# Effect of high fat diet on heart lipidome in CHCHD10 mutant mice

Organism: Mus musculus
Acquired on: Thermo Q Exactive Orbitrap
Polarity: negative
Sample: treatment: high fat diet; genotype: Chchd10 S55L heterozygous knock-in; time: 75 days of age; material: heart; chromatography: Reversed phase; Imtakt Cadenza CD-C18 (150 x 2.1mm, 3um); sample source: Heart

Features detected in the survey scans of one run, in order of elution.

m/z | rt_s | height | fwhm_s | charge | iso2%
495.2669 | 361 | 6.1e4 | 10 | 1 | 32
409.2365 | 362 | 1.2e5 | 11 | 1 | -
633.3536 | 362 | 4.9e4 | 7 | - | -
299.2591 | 365 | 2.7e5 | 12 | 1 | -
488.3593 | 365 | 2.4e5 | 9 | 1 | -
585.3048 | 365 | 1.4e5 | 9 | 1 | -
554.2888 | 365 | 1.1e5 | 8 | 1 | -
590.3808 | 365 | 7.2e4 | 6 | - | -
702.3217 | 366 | 3.7e5 | 6 | 1 | -
651.3259 | 366 | 1.9e5 | 7 | 1 | -
696.3050 | 366 | 1.9e5 | 6 | 1 | -
686.3050 | 366 | 1.4e5 | 6 | 1 | -
770.3086 | 366 | 1.2e5 | 5 | - | -
624.3063 | 366 | 1.1e5 | 5 | - | -
764.2921 | 366 | 1.1e5 | 6 | 1 | -
719.3132 | 366 | 9.0e4 | 6 | - | -
575.3964 | 366 | 8.8e4 | 6 | - | -
572.3846 | 366 | 8.2e4 | 6 | - | -
714.2768 | 366 | 7.9e4 | 6 | 1 | 35
832.2793 | 366 | 7.1e4 | 5 | - | -
754.2934 | 366 | 6.3e4 | 5 | - | -
786.2827 | 366 | 6.2e4 | 5 | - | -
703.2956 | 366 | 5.0e4 | 5 | - | -
506.3251 | 367 | 5.7e5 | 8 | 1 | -
618.3184 | 367 | 4.0e5 | 6 | 1 | -
556.3176 | 367 | 3.6e5 | 7 | - | -
1087.6947 | 367 | 3.0e5 | 6 | 1 | -
650.3079 | 367 | 1.8e5 | 7 | - | -
1155.6813 | 367 | 9.4e4 | 5 | 1 | -
711.2700 | 367 | 8.4e4 | 6 | - | -
718.2951 | 367 | 8.4e4 | 7 | - | -
528.2706 | 367 | 5.5e4 | 6 | - | -
1129.6669 | 368 | 2.9e5 | 7 | 1 | -
1078.6693 | 368 | 1.2e5 | 6 | 1 | -
1146.6545 | 368 | 9.7e4 | 6 | - | -
1197.6551 | 368 | 9.5e4 | 6 | - | -
1114.6518 | 368 | 5.0e4 | 6 | - | -
693.2956 | 369 | 1.2e5 | 10 | - | -
407.2206 | 369 | 1.1e5 | 10 | - | -
540.0066 | 369 | 8.3e4 | 8 | - | -
820.5168 | 369 | 7.2e4 | 8 | - | -
806.2640 | 369 | 6.3e4 | 12 | - | -
1214.6399 | 369 | 6.3e4 | 9 | - | -
710.2449 | 369 | 6.3e4 | 8 | - | -
452.2783 | 371 | 5.5e5 | 8 | 1 | -
685.2536 | 371 | 2.3e5 | 8 | 1 | -
692.2801 | 371 | 1.8e5 | 9 | - | -
1557.0092 | 371 | 9.5e4 | 6 | 1 | -
834.5328 | 371 | 8.6e4 | 13 | - | -
1093.6224 | 371 | 7.7e4 | 6 | - | -
1134.5804 | 371 | 6.7e4 | 5 | 1 | -
1137.6281 | 371 | 6.4e4 | 5 | - | -
628.3474 | 371 | 6.3e4 | 7 | - | -
544.3067 | 371 | 5.1e4 | 8 | - | -
624.2913 | 372 | 4.2e5 | 8 | - | -
1052.6539 | 372 | 3.9e5 | 7 | 1 | 17
532.2984 | 372 | 2.9e5 | 8 | 1 | -
1530.9946 | 372 | 2.7e5 | 6 | 1 | 35
1120.6365 | 372 | 2.3e5 | 8 | 1 | -
1087.6338 | 372 | 2.0e5 | 7 | 1 | -
738.2768 | 372 | 1.9e5 | 8 | 1 | -
688.2608 | 372 | 1.6e5 | 9 | 1 | 34
1025.6349 | 372 | 1.6e5 | 7 | 1 | 61
1119.6276 | 372 | 1.3e5 | 8 | - | -
1165.6218 | 372 | 1.1e5 | 6 | - | -
1187.6136 | 372 | 1.0e5 | 7 | 1 | 24
1155.6226 | 372 | 1.0e5 | 7 | - | -
654.3113 | 372 | 9.8e4 | 7 | - | -
753.2422 | 372 | 9.2e4 | 7 | - | -
666.2766 | 372 | 8.8e4 | 10 | - | -
540.6639 | 372 | 8.4e4 | 9 | - | -
1233.6058 | 372 | 7.2e4 | 6 | - | -
255.2326 | 372 | 6.8e4 | 7 | - | -
681.2590 | 372 | 5.0e4 | 7 | - | -
676.3056 | 373 | 6.5e5 | 9 | 1 | 9
670.2887 | 373 | 3.3e5 | 9 | 1 | -
660.2901 | 373 | 3.0e5 | 9 | 1 | -
625.3112 | 373 | 2.8e5 | 10 | 1 | -
598.2889 | 373 | 2.3e5 | 9 | - | -
1171.6400 | 373 | 2.2e5 | 7 | 1 | -
744.2942 | 373 | 1.6e5 | 10 | 1 | -
1466.9727 | 373 | 1.2e5 | 94 | - | -
307.2642 | 373 | 1.2e5 | 7 | - | -
584.3580 | 373 | 1.1e5 | 8 | 1 | -
728.2768 | 373 | 9.9e4 | 5 | - | -
496.3638 | 373 | 9.6e4 | 6 | - | -
1239.6274 | 373 | 9.0e4 | 7 | - | -
681.4107 | 373 | 8.8e4 | 9 | - | -
584.3207 | 373 | 8.7e4 | 6 | - | -
600.2875 | 373 | 8.5e4 | 9 | - | -
760.2673 | 373 | 8.3e4 | 7 | - | -
754.2497 | 373 | 8.3e4 | 6 | - | -
1547.9844 | 373 | 8.0e4 | 6 | - | -
727.2646 | 373 | 8.0e4 | 7 | - | -
523.3046 | 373 | 7.9e4 | 9 | - | -
761.2814 | 373 | 6.9e4 | 9 | - | -
812.2815 | 373 | 6.2e4 | 8 | - | -
806.5018 | 373 | 6.0e4 | 7 | - | -
1166.9897 | 373 | 5.4e4 | 17 | - | -
708.2438 | 373 | 5.3e4 | 7 | - | -
325.2747 | 374 | 2.9e5 | 10 | 1 | -
694.9940 | 374 | 1.2e5 | 41 | 1 | -
677.2801 | 374 | 6.6e4 | 9 | - | -
269.2122 | 375 | 6.0e5 | 8 | 1 | -
249.9780 | 375 | 1.4e5 | 6 | - | -
354.1901 | 375 | 6.9e4 | 5 | - | -
337.1997 | 375 | 5.7e4 | 5 | - | -
1068.7230 | 376 | 5.6e5 | 7 | 1 | 20
1136.7099 | 376 | 2.1e5 | 6 | 1 | -
658.3694 | 376 | 1.9e5 | 10 | - | -
1085.7125 | 376 | 1.1e5 | 6 | 1 | -
1204.6975 | 376 | 8.0e4 | 6 | - | -
1153.6973 | 376 | 6.0e4 | 5 | - | -
236.1053 | 376 | 5.9e4 | 27 | - | -
582.3621 | 376 | 5.2e4 | 8 | - | -
563.3618 | 378 | 5.4e5 | 9 | 1 | 28
693.9972 | 378 | 1.7e5 | 46 | - | -
693.3486 | 378 | 1.4e5 | 9 | 1 | -
721.3212 | 378 | 1.0e5 | 7 | - | -
771.3371 | 378 | 9.2e4 | 8 | - | -
1237.7550 | 378 | 7.2e4 | 6 | - | -
726.3541 | 378 | 6.6e4 | 12 | - | -
699.3366 | 378 | 6.2e4 | 6 | - | -
786.3015 | 378 | 6.1e4 | 8 | - | -
617.4166 | 378 | 5.9e4 | 9 | - | -
321.2105 | 378 | 5.4e4 | 7 | - | -
1065.9948 | 378 | 5.0e4 | 38 | - | -
1101.7824 | 379 | 6.1e5 | 6 | 1 | 16
625.3620 | 379 | 4.2e5 | 9 | 1 | 10
709.3655 | 379 | 3.7e5 | 10 | 1 | -
657.3518 | 379 | 2.2e5 | 9 | - | -
1013.7308 | 379 | 1.8e5 | 7 | 1 | -
1169.7693 | 379 | 1.8e5 | 6 | 1 | -
1006.6860 | 379 | 1.7e5 | 7 | 1 | -
703.3496 | 379 | 1.7e5 | 9 | 1 | -
521.2829 | 379 | 1.5e5 | 6 | 1 | 30
1118.7722 | 379 | 1.2e5 | 6 | 1 | -
640.3713 | 379 | 1.2e5 | 8 | - | -
599.2981 | 379 | 1.2e5 | 7 | - | -
725.3397 | 379 | 1.1e5 | 10 | - | -
718.3167 | 379 | 9.3e4 | 8 | - | -
570.3158 | 379 | 9.1e4 | 7 | - | -
1100.7761 | 379 | 8.5e4 | 5 | - | -
1111.7271 | 379 | 7.5e4 | 7 | 1 | -
571.3776 | 379 | 7.0e4 | 7 | - | -
589.3746 | 379 | 6.7e4 | 9 | - | -
1230.7126 | 379 | 6.6e4 | 5 | - | -
512.3624 | 379 | 6.3e4 | 7 | - | -
761.3358 | 379 | 6.2e4 | 6 | - | -
633.3464 | 379 | 5.4e4 | 7 | - | -
787.3049 | 379 | 5.1e4 | 3 | - | -
1074.6737 | 379 | 5.1e4 | 6 | - | -
437.2672 | 379 | 4.9e4 | 6 | - | -
583.3363 | 380 | 4.4e5 | 9 | 1 | -
1094.7386 | 380 | 4.4e5 | 7 | 1 | 23
506.3248 | 380 | 3.8e5 | 8 | - | -
484.3316 | 380 | 2.8e5 | 8 | - | -
556.3189 | 380 | 2.5e5 | 8 | - | -
635.3375 | 380 | 2.4e5 | 9 | 1 | -
1162.7260 | 380 | 1.9e5 | 7 | 1 | -
631.3495 | 380 | 1.3e5 | 9 | - | -
719.3177 | 380 | 9.9e4 | 9 | - | -
660.3502 | 380 | 8.5e4 | 7 | 1 | -
566.3006 | 380 | 7.6e4 | 7 | - | -
566.3926 | 380 | 7.6e4 | 7 | - | -
659.3733 | 380 | 7.1e4 | 7 | - | -
497.2886 | 380 | 6.4e4 | 7 | - | -
853.5764 | 380 | 6.0e4 | 8 | - | -
493.2809 | 380 | 5.6e4 | 7 | - | -
562.3547 | 380 | 5.4e4 | 7 | - | -
1179.7134 | 380 | 5.2e4 | 5 | - | -
609.3545 | 380 | 5.1e4 | 13 | - | -
764.2923 | 380 | 5.0e4 | 9 | - | -
599.3202 | 381 | 6.3e5 | 9 | - | -
548.3019 | 381 | 2.9e5 | 9 | 1 | -
1087.6951 | 381 | 9.9e4 | 10 | 1 | -
777.3527 | 381 | 8.9e4 | 9 | - | -
610.3360 | 381 | 8.5e4 | 7 | 1 | -
686.3048 | 381 | 7.4e4 | 8 | - | -
483.2899 | 381 | 5.8e4 | 7 | - | -
529.2955 | 381 | 5.6e4 | 6 | - | -
687.3708 | 381 | 5.2e4 | 9 | - | -
770.3083 | 381 | 5.1e4 | 8 | - | -
980.6708 | 382 | 4.2e5 | 7 | 1 | 18
973.6271 | 382 | 3.2e5 | 6 | 1 | 15
1048.6586 | 382 | 1.4e5 | 6 | 1 | -
519.2664 | 382 | 1.4e5 | 6 | - | -
947.6117 | 382 | 1.3e5 | 7 | 1 | -
547.2870 | 382 | 1.1e5 | 7 | - | -
1041.6139 | 382 | 7.8e4 | 6 | 1 | -
255.2326 | 382 | 6.5e4 | 8 | - | -
537.2567 | 383 | 4.6e5 | 9 | 1 | -
665.3608 | 383 | 1.9e5 | 9 | 1 | -
582.2366 | 383 | 1.5e5 | 9 | 1 | -
572.2375 | 383 | 1.4e5 | 8 | 1 | -
1065.6464 | 383 | 7.9e4 | 5 | - | -
593.2068 | 383 | 6.4e4 | 7 | - | -
1116.6454 | 383 | 5.3e4 | 5 | - | -
718.2114 | 383 | 5.0e4 | 5 | - | -
588.2535 | 385 | 2.9e5 | 8 | 1 | 7
